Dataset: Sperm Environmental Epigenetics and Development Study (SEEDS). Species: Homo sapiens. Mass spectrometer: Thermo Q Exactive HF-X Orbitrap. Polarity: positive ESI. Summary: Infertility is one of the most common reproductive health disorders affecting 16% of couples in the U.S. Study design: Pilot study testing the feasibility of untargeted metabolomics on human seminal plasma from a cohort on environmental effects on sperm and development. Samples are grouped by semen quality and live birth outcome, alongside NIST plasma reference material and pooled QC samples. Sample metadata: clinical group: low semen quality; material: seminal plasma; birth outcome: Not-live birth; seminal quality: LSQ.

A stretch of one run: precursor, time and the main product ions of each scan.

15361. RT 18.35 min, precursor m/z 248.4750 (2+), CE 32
ions <- data.frame(x = c(99.0436, 115.0754, 146.9746, 147.9901, 159.0652, 186.0066, 188.0206, 189.0065, 193.9950, 202.0338, 220.4428, 227.4515, 227.9525, 229.4469, 233.1539, 234.0286, 236.4570, 289.9179),
  rel_int = c(27, 17, 34, 28, 55, 19, 53, 20, 15, 17, 62, 100, 33, 22, 28, 34, 52, 20))

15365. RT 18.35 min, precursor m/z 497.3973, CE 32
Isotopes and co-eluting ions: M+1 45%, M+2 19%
ions <- data.frame(x = c(201.8645, 203.8801, 270.8004, 285.9450, 289.9182, 298.7974, 301.7943, 303.8024, 316.8066, 321.8173, 322.8215, 436.8887, 451.8946, 454.8939, 455.8965, 468.9066, 469.9145, 497.3972),
  rel_int = c(1, 1, 1, 1, 1, 1, 1, 1, 1, 1, 1, 1, 2, 6, 2, 2, 1, 100))

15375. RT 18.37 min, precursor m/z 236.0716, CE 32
ions <- data.frame(x = c(51.9405, 83.9298, 90.9766, 105.0336, 106.9446, 106.9637, 107.9617, 108.9594, 125.9716, 127.9683, 130.9439, 174.0063, 175.9969, 176.0223, 189.9585, 207.9676, 221.9558, 222.0280),
  rel_int = c(15, 15, 12, 15, 11, 13, 100, 25, 36, 18, 14, 79, 18, 37, 15, 14, 11, 12))

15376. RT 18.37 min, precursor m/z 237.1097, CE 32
ions <- data.frame(x = c(71.0492, 73.0469, 93.9350, 94.9436, 106.9438, 108.9594, 120.9594, 122.9752, 148.9722, 150.9910, 160.9732, 161.0090, 191.0187, 205.0000, 207.0668, 209.0328, 222.9572, 223.0633),
  rel_int = c(22, 13, 10, 13, 47, 100, 11, 12, 10, 14, 10, 9, 17, 11, 17, 12, 16, 74))

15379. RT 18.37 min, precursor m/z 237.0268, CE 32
ions <- data.frame(x = c(71.0493, 73.0471, 76.9334, 93.9344, 94.9440, 106.9439, 108.9594, 120.9577, 122.9736, 126.9692, 148.9719, 150.9897, 191.0192, 204.9991, 207.0674, 209.0297, 222.9545, 223.0641),
  rel_int = c(21, 13, 12, 10, 12, 51, 100, 10, 9, 12, 13, 13, 19, 10, 16, 13, 19, 83))

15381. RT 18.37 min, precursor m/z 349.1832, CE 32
ions <- data.frame(x = c(64.9774, 67.9346, 80.9478, 139.0155, 200.8776, 201.8815, 216.8735, 217.8850, 218.8915, 228.8716, 272.9810, 302.9461, 320.9591, 338.9724, 349.1826),
  rel_int = c(1, 1, 1, 2, 5, 1, 4, 1, 4, 1, 8, 6, 7, 1, 100))

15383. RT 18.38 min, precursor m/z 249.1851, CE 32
ions <- data.frame(x = c(57.9351, 93.1256, 96.9378, 115.0759, 146.9744, 147.9909, 152.9856, 161.0948, 189.0049, 209.8766, 217.0164, 218.8683, 220.9426, 227.9502, 233.1538, 235.0146, 236.9581, 249.1859),
  rel_int = c(1, 1, 1, 2, 2, 2, 1, 1, 2, 1, 1, 1, 1, 2, 8, 1, 1, 100))

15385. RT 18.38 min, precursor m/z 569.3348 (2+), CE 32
ions <- data.frame(x = c(85.0282, 91.0390, 97.0279, 236.2371, 236.9909, 237.9861, 264.2680, 278.9987, 279.9976, 302.7918, 381.0302, 382.0332, 397.7790, 398.2760, 478.7938, 479.2986, 576.5663, 577.5695),
  rel_int = c(20, 19, 13, 26, 12, 12, 100, 13, 17, 14, 13, 15, 12, 13, 17, 12, 22, 11))

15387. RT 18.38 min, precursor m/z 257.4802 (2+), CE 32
ions <- data.frame(x = c(80.9477, 125.0262, 166.9477, 180.9616, 182.9422, 194.9763, 196.9567, 197.9594, 200.8932, 202.8879, 203.8828, 210.9719, 214.9685, 217.8843, 218.8826, 219.8842, 224.9863, 227.4546),
  rel_int = c(17, 44, 16, 73, 16, 38, 73, 14, 12, 45, 14, 100, 14, 35, 42, 20, 34, 18))

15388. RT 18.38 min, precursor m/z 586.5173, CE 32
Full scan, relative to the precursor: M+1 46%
ions <- data.frame(x = c(51.1153, 65.1645, 65.1719, 85.9112, 96.0843, 118.6314, 128.8015, 168.2659, 586.5181),
  rel_int = c(1, 2, 2, 1, 1, 1, 1, 1, 100))

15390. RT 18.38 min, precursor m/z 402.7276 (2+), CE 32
ions <- data.frame(x = c(80.9482, 86.0964, 96.6307, 129.0196, 177.7773, 184.0732, 185.0797, 212.9596, 259.0017, 271.4144, 283.2612, 284.2656, 294.1492, 342.8934, 386.2620, 386.7643, 520.4157),
  rel_int = c(16, 13, 10, 19, 10, 100, 22, 13, 13, 11, 76, 16, 23, 20, 54, 15, 10))

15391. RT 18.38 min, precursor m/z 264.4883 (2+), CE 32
ions <- data.frame(x = c(74.9382, 96.9376, 128.9640, 146.9745, 209.8774, 218.4453, 220.4439, 220.9433, 227.4517, 227.9517, 229.4496, 234.4598, 234.9598, 236.4573, 236.9557, 241.8599, 243.4653, 289.9185),
  rel_int = c(8, 10, 8, 20, 8, 9, 24, 9, 100, 36, 10, 47, 20, 51, 15, 7, 20, 16))

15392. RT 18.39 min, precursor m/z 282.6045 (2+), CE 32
ions <- data.frame(x = c(59.9304, 64.9774, 80.9475, 89.0596, 153.9828, 154.9473, 181.9258, 192.9185, 195.8789, 211.8766, 212.8821, 213.8876, 250.1787, 251.1246, 253.9873, 267.8719, 267.9642, 268.9659),
  rel_int = c(32, 31, 22, 24, 26, 24, 36, 22, 25, 51, 18, 22, 44, 15, 18, 31, 100, 18))

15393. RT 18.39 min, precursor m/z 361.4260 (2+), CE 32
ions <- data.frame(x = c(59.3889, 80.9479, 90.9767, 186.9834, 206.8658, 218.8704, 245.0529, 309.6830, 312.9766, 321.3819, 322.9767, 328.9169, 329.1871, 332.9020, 342.9913, 346.9305, 347.9336, 349.4057),
  rel_int = c(24, 67, 60, 100, 30, 29, 33, 29, 38, 29, 30, 28, 40, 54, 38, 81, 25, 54))

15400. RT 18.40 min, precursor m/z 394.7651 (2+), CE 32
ions <- data.frame(x = c(74.2244, 81.0699, 86.0963, 184.0737, 218.8671, 227.0447, 259.0009, 293.1504, 294.1533, 348.4067, 384.7557, 385.2614, 385.7595, 386.2592, 394.7664),
  rel_int = c(6, 9, 18, 100, 8, 7, 12, 16, 11, 8, 7, 16, 35, 13, 12))

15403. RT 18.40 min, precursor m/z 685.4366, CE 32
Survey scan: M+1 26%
ions <- data.frame(x = c(141.8395, 184.0717, 302.9213, 685.4341),
  rel_int = c(1, 1, 1, 100))

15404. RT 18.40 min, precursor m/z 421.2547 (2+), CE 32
ions <- data.frame(x = c(80.9484, 86.0965, 125.0002, 155.9617, 163.0164, 174.9911, 184.0741, 189.0074, 190.0044, 214.0403, 265.0837, 364.1789, 399.8402, 419.2552, 434.8537, 478.3278, 479.3337, 662.1249),
  rel_int = c(20, 56, 15, 8, 22, 11, 41, 11, 8, 8, 8, 34, 9, 13, 8, 100, 28, 9))

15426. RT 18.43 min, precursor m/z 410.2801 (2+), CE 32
ions <- data.frame(x = c(86.0965, 93.0703, 104.1074, 125.0006, 184.0735, 259.0020, 279.1374, 279.6380, 280.1408, 286.1450, 293.1512, 294.1622, 384.7602, 385.2612, 385.7607, 394.7671, 401.7736, 552.3072),
  rel_int = c(13, 5, 4, 5, 100, 9, 15, 4, 10, 5, 6, 4, 20, 26, 44, 10, 8, 5))

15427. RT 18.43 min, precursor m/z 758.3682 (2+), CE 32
ions <- data.frame(x = c(146.9819, 147.9858, 184.0735, 405.8765, 439.9165, 552.5082, 553.5068, 573.4849, 574.4879, 575.4985, 594.8978, 596.9008, 598.8920, 599.8881, 612.9030, 613.9060, 698.4828, 699.4846),
  rel_int = c(100, 6, 87, 6, 9, 26, 6, 8, 46, 7, 9, 7, 31, 7, 16, 5, 53, 11))

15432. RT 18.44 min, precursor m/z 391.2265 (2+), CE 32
ions <- data.frame(x = c(57.0702, 71.0861, 83.8654, 84.9381, 144.9957, 149.0236, 163.0051, 167.0348, 197.1516, 208.8845, 229.9393, 264.9259, 266.2841, 282.9366, 300.9476, 336.1330, 376.9242, 498.1542),
  rel_int = c(6, 10, 4, 10, 15, 100, 4, 14, 5, 5, 9, 9, 6, 34, 29, 5, 23, 9))

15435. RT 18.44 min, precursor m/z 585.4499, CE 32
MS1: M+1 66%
ions <- data.frame(x = c(57.0702, 65.0461, 67.0539, 69.0700, 79.0547, 81.0696, 95.0856, 280.2706, 420.2627, 439.9226, 473.3184, 477.6769, 497.2678, 511.3698, 585.4498),
  rel_int = c(3, 3, 2, 3, 3, 3, 4, 3, 3, 3, 2, 3, 2, 3, 100))

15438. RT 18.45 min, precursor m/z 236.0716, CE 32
ions <- data.frame(x = c(51.9406, 83.9300, 105.0337, 106.9638, 107.9617, 108.9591, 119.9511, 125.9717, 127.9681, 130.9430, 144.9600, 174.0065, 175.9978, 176.0225, 189.9570, 207.9682, 208.0462, 221.9552),
  rel_int = c(20, 18, 16, 12, 100, 17, 9, 45, 17, 19, 9, 74, 19, 38, 14, 16, 13, 14))

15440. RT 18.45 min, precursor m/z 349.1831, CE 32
ions <- data.frame(x = c(64.9775, 80.9484, 90.0483, 139.0157, 182.8681, 196.9740, 199.8739, 200.8399, 200.8790, 216.8731, 217.8777, 218.8923, 268.9891, 272.9828, 302.7915, 302.9464, 320.9602, 349.1831),
  rel_int = c(1, 1, 1, 1, 1, 1, 1, 1, 4, 3, 1, 3, 1, 6, 1, 4, 5, 100))

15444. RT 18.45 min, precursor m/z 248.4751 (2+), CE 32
ions <- data.frame(x = c(96.9373, 99.0439, 146.9740, 147.9898, 159.0654, 186.0058, 188.0228, 189.0057, 203.0256, 220.4427, 227.4525, 227.9515, 229.4483, 233.1531, 234.0305, 235.0145, 236.4558, 289.9188),
  rel_int = c(19, 18, 29, 24, 45, 19, 52, 24, 19, 43, 100, 40, 22, 25, 21, 20, 38, 23))

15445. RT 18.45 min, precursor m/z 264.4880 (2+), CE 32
ions <- data.frame(x = c(74.9379, 96.9383, 128.9644, 146.9746, 209.8770, 210.8815, 218.4480, 220.4442, 220.9456, 227.4518, 227.9521, 229.4485, 234.4596, 234.9592, 236.4569, 236.9557, 243.4657, 289.9184),
  rel_int = c(8, 9, 8, 16, 7, 7, 8, 24, 7, 100, 31, 9, 45, 16, 40, 12, 16, 13))

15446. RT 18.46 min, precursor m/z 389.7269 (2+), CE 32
ions <- data.frame(x = c(69.0701, 74.1802, 80.9481, 90.9765, 95.0840, 111.1177, 126.0093, 139.2692, 255.4539, 280.9446, 292.3006, 302.7929, 346.9182, 350.8955, 358.1669, 359.1682, 495.1570, 496.1682),
  rel_int = c(32, 19, 24, 28, 25, 43, 23, 20, 21, 21, 51, 34, 42, 19, 41, 72, 100, 27))

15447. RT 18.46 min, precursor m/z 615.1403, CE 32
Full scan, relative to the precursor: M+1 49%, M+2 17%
ions <- data.frame(x = c(119.0852, 264.2710, 615.1390),
  rel_int = c(3, 5, 100))

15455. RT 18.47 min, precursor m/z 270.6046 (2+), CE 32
ions <- data.frame(x = c(80.9475, 110.9566, 198.8794, 199.8887, 200.8985, 201.8953, 202.8938, 214.9129, 216.8869, 217.8907, 218.8894, 223.9541, 224.9465, 228.9353, 229.8766, 238.9691, 241.9649, 242.9609),
  rel_int = c(24, 34, 48, 58, 96, 44, 22, 100, 66, 32, 63, 21, 49, 27, 20, 21, 23, 34))

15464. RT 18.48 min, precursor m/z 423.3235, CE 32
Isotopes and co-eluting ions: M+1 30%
ions <- data.frame(x = c(80.9484, 82.9448, 90.9764, 100.9450, 143.9448, 391.1978, 420.0738, 423.3243),
  rel_int = c(2, 1, 1, 1, 1, 1, 1, 100))

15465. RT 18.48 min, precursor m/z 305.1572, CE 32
ions <- data.frame(x = c(51.9403, 67.9351, 84.9379, 201.8660, 202.8735, 203.8797, 216.8896, 218.8682, 219.8753, 220.8840, 221.8846, 230.8676, 232.8830, 234.9001, 242.9047, 277.8526, 290.9631, 305.1582),
  rel_int = c(10, 15, 5, 15, 38, 13, 7, 49, 18, 66, 7, 5, 4, 11, 8, 5, 17, 100))
